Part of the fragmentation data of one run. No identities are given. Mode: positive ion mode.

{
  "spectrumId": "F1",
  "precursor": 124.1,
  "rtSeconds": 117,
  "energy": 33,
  "mz_array": [105.0, 105.9, 107.0, 124.0],
  "intensity_array": [42, 999, 30, 26]
}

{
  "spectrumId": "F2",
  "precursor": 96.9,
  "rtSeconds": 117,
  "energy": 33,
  "mz_array": [69.0, 79.0, 97.0],
  "intensity_array": [11, 15, 999]
}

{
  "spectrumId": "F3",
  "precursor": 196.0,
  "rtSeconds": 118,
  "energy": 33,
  "mz_array": [122.0, 150.0, 163.9, 177.0, 177.9, 179.0, 181.7],
  "intensity_array": [196, 62, 999, 86, 40, 30, 49]
}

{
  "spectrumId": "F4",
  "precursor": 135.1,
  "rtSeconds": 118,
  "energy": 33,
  "mz_array": [88.9, 107.0, 116.9, 135.1],
  "intensity_array": [999, 30, 23, 274]
}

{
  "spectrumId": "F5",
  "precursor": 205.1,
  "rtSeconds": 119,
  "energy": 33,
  "mz_array": [122.0, 149.0, 169.1, 170.1, 177.2, 186.0, 187.0, 188.0],
  "intensity_array": [145, 128, 81, 289, 24, 444, 999, 85]
}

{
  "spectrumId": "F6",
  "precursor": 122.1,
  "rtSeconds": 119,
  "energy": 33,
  "mz_array": [104.9, 122.0],
  "intensity_array": [999, 261]
}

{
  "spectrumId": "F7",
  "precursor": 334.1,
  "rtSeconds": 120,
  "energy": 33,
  "mz_array": [137.0, 154.9, 180.0, 316.8],
  "intensity_array": [63, 999, 25, 112]
}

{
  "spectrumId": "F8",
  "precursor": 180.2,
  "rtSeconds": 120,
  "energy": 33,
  "mz_array": [131.9, 132.9, 134.0, 135.0, 144.9, 147.1, 148.0, 151.1, 161.0, 162.2, 163.0, 180.0],
  "intensity_array": [125, 652, 776, 149, 39, 22, 82, 38, 102, 221, 999, 22]
}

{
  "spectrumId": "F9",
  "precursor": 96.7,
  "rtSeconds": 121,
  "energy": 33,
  "mz_array": [55.0, 68.0, 68.9, 96.8],
  "intensity_array": [2, 1, 6, 999]
}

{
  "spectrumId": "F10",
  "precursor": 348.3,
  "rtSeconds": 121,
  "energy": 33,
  "mz_array": [124.9, 169.0, 180.1, 313.1, 329.3, 330.0, 330.9],
  "intensity_array": [25, 999, 108, 72, 91, 29, 349]
}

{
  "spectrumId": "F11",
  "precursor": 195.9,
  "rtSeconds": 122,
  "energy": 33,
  "mz_array": [89.0, 132.9, 151.0, 163.1, 163.9, 177.1, 178.0, 178.9, 181.7],
  "intensity_array": [110, 111, 25, 183, 999, 139, 87, 35, 65]
}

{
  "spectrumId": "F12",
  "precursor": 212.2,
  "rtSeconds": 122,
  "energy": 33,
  "mz_array": [177.2, 193.2, 194.2, 195.1],
  "intensity_array": [32, 38, 38, 999]
}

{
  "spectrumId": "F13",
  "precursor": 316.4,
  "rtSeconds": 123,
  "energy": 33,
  "mz_array": [159.1, 176.1, 184.1, 216.1, 217.1, 260.2],
  "intensity_array": [33, 128, 32, 999, 108, 47]
}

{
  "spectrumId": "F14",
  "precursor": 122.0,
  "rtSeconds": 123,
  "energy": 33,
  "mz_array": [104.9, 122.0],
  "intensity_array": [999, 296]
}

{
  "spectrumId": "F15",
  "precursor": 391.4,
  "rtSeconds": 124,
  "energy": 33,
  "mz_array": [148.9, 162.1, 163.2, 167.1, 170.1, 188.1, 201.2, 219.1, 220.1, 260.8, 279.1, 308.3, 334.3, 373.4],
  "intensity_array": [399, 175, 49, 100, 39, 91, 22, 999, 117, 27, 100, 42, 42, 32]
}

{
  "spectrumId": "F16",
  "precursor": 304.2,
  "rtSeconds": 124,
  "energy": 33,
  "mz_array": [199.0, 285.6, 286.9],
  "intensity_array": [161, 47, 999]
}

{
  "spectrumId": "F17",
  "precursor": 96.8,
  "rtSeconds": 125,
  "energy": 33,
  "mz_array": [95.9, 96.8],
  "intensity_array": [544, 999]
}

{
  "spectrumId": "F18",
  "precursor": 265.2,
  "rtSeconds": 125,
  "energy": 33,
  "mz_array": [88.9, 97.9, 113.9, 114.9, 152.0, 177.0, 178.0, 206.1, 207.2, 248.1, 249.1],
  "intensity_array": [60, 28, 152, 112, 91, 692, 54, 219, 31, 999, 102]
}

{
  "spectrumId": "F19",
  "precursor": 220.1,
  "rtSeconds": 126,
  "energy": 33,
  "mz_array": [89.9, 115.9, 174.2, 184.0, 202.0],
  "intensity_array": [360, 34, 36, 231, 999]
}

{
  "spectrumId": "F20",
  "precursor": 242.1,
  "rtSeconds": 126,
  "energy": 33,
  "mz_array": [111.9, 152.9, 154.0, 171.0, 196.2, 223.1, 224.1, 225.2],
  "intensity_array": [391, 484, 22, 33, 29, 70, 999, 117]
}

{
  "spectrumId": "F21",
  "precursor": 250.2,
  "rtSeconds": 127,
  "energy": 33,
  "mz_array": [81.9, 83.9],
  "intensity_array": [24, 999]
}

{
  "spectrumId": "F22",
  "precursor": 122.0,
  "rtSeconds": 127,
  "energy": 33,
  "mz_array": [105.0, 121.9],
  "intensity_array": [999, 363]
}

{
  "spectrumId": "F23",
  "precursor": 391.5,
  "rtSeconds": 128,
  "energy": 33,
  "mz_array": [148.9, 162.1, 163.1, 165.2, 167.0, 170.1, 188.1, 201.2, 219.1, 220.2, 278.9, 308.3, 334.3, 373.3],
  "intensity_array": [248, 149, 36, 26, 74, 37, 95, 28, 999, 126, 71, 43, 54, 25]
}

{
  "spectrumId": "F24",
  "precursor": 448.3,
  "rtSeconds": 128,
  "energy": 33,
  "mz_array": [259.2, 260.2, 277.2, 284.3, 285.3, 301.1, 302.2, 303.1, 319.2, 320.4, 385.2, 388.3, 402.2, 406.3, 407.4, 413.3, 430.4, 431.3, 432.4],
  "intensity_array": [999, 162, 113, 453, 77, 810, 354, 37, 456, 67, 25, 125, 57, 585, 100, 51, 681, 252, 34]
}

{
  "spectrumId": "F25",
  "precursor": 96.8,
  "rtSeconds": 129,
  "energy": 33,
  "mz_array": [95.9, 96.9],
  "intensity_array": [581, 999]
}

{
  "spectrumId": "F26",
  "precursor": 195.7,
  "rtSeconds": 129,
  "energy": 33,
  "mz_array": [163.1, 164.0, 177.1, 178.0, 179.0, 181.7],
  "intensity_array": [306, 999, 124, 97, 40, 61]
}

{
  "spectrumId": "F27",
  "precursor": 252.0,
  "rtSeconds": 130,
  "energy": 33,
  "mz_array": [120.0, 138.9, 166.1, 202.1, 207.1, 220.0, 223.2, 224.2, 233.1, 235.0, 242.8],
  "intensity_array": [43, 46, 129, 158, 93, 22, 27, 38, 56, 999, 21]
}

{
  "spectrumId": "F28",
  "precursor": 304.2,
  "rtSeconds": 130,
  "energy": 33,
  "mz_array": [187.1, 199.1, 285.2, 286.8],
  "intensity_array": [30, 151, 27, 999]
}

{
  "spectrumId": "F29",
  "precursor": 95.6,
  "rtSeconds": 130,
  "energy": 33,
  "mz_array": [94.9, 95.8],
  "intensity_array": [904, 999]
}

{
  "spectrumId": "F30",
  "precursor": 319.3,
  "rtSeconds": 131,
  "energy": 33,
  "mz_array": [259.1, 277.3, 278.3, 284.2, 285.3, 301.2, 302.2, 303.2],
  "intensity_array": [25, 999, 157, 526, 64, 172, 428, 60]
}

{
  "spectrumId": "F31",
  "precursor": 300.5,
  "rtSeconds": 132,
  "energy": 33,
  "mz_array": [123.0, 143.2, 159.1, 184.1, 193.2, 202.2, 206.0, 216.2, 230.2, 234.4, 245.1, 250.3, 251.3, 272.4, 283.3],
  "intensity_array": [51, 74, 35, 28, 959, 57, 28, 73, 106, 143, 20, 999, 21, 171, 22]
}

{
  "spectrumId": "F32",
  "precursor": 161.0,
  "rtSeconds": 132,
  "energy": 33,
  "mz_array": [144.0],
  "intensity_array": [999]
}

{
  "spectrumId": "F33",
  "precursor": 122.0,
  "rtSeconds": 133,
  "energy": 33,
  "mz_array": [104.9, 122.0],
  "intensity_array": [999, 394]
}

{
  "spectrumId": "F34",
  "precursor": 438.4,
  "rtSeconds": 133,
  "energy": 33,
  "mz_array": [244.9, 246.2, 262.2, 263.2, 273.2, 274.3, 280.1, 281.2, 376.3, 392.3, 393.3, 394.3, 403.4, 420.4, 421.3, 422.3],
  "intensity_array": [56, 20, 68, 116, 480, 91, 679, 25, 28, 110, 432, 31, 125, 620, 999, 46]
}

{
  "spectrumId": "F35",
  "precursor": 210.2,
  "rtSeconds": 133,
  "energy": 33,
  "mz_array": [191.1, 192.1, 193.1],
  "intensity_array": [265, 999, 432]
}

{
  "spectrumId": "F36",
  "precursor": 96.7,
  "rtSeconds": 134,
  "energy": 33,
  "mz_array": [69.0, 96.8],
  "intensity_array": [3, 999]
}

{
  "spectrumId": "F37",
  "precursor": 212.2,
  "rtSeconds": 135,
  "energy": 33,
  "mz_array": [192.2, 193.2, 194.1, 195.2],
  "intensity_array": [289, 999, 536, 64]
}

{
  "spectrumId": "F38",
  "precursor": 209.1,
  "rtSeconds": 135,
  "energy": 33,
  "mz_array": [190.0, 191.1, 192.0, 193.1],
  "intensity_array": [145, 864, 999, 279]
}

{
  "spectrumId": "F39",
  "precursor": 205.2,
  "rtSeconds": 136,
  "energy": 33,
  "mz_array": [188.0],
  "intensity_array": [999]
}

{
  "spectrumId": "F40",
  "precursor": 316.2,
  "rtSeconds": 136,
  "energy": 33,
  "mz_array": [102.0, 102.9, 114.9, 123.0, 128.1, 133.0, 184.1, 255.0],
  "intensity_array": [999, 25, 35, 284, 45, 26, 67, 47]
}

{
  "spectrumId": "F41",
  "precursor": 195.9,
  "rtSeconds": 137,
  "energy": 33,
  "mz_array": [163.9, 177.1, 178.0, 179.1, 181.8],
  "intensity_array": [999, 82, 46, 34, 44]
}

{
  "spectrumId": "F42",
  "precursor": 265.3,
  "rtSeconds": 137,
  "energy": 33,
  "mz_array": [89.0, 114.0, 115.0, 152.0, 177.0, 178.1, 206.0, 207.1, 223.4, 248.1, 249.2],
  "intensity_array": [33, 118, 74, 76, 547, 50, 198, 30, 24, 999, 112]
}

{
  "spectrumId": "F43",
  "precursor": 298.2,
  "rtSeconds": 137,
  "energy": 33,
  "mz_array": [135.9, 137.0, 145.0, 163.0, 166.0],
  "intensity_array": [999, 35, 27, 71, 39]
}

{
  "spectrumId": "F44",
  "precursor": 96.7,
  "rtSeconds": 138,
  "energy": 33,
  "mz_array": [95.9, 96.9],
  "intensity_array": [743, 999]
}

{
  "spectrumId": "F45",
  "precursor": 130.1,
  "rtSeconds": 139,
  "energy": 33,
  "mz_array": [73.9, 130.0],
  "intensity_array": [26, 999]
}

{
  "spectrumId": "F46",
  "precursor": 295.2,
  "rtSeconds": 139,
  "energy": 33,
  "mz_array": [130.0, 223.6, 232.9, 250.9, 261.8, 277.2, 278.2],
  "intensity_array": [999, 97, 21, 20, 49, 24, 29]
}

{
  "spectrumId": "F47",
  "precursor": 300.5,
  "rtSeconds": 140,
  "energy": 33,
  "mz_array": [101.9, 123.1, 130.0, 159.1, 193.2, 194.2, 216.2, 234.2, 234.9],
  "intensity_array": [60, 58, 35, 29, 999, 23, 124, 68, 29]
}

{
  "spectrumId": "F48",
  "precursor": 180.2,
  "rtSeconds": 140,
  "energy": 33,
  "mz_array": [104.9, 123.1, 132.0, 133.1, 134.0, 135.0, 145.1, 147.1, 148.0, 150.9, 152.1, 161.0, 162.1, 163.0],
  "intensity_array": [20, 24, 120, 635, 685, 142, 28, 32, 63, 39, 37, 98, 170, 999]
}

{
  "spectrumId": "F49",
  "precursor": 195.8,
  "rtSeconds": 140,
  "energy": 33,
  "mz_array": [163.2, 163.9, 177.0, 178.0, 179.0, 181.8],
  "intensity_array": [231, 999, 123, 63, 37, 53]
}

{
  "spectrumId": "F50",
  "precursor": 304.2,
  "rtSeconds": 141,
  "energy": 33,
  "mz_array": [199.2, 285.3, 286.1, 286.9],
  "intensity_array": [177, 39, 96, 999]
}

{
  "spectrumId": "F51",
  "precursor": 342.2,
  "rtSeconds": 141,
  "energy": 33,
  "mz_array": [117.1, 127.0, 162.3, 162.9, 177.1, 180.0, 323.5, 324.8],
  "intensity_array": [362, 88, 102, 999, 41, 679, 25, 266]
}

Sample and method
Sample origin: Nicotiana tabacum
Run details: method: LC-MS positive ion mode, Thermo LTQ; material: leaf; strain: White Burley
Dataset: M-CMV infected Nicotiana tabacum
Repository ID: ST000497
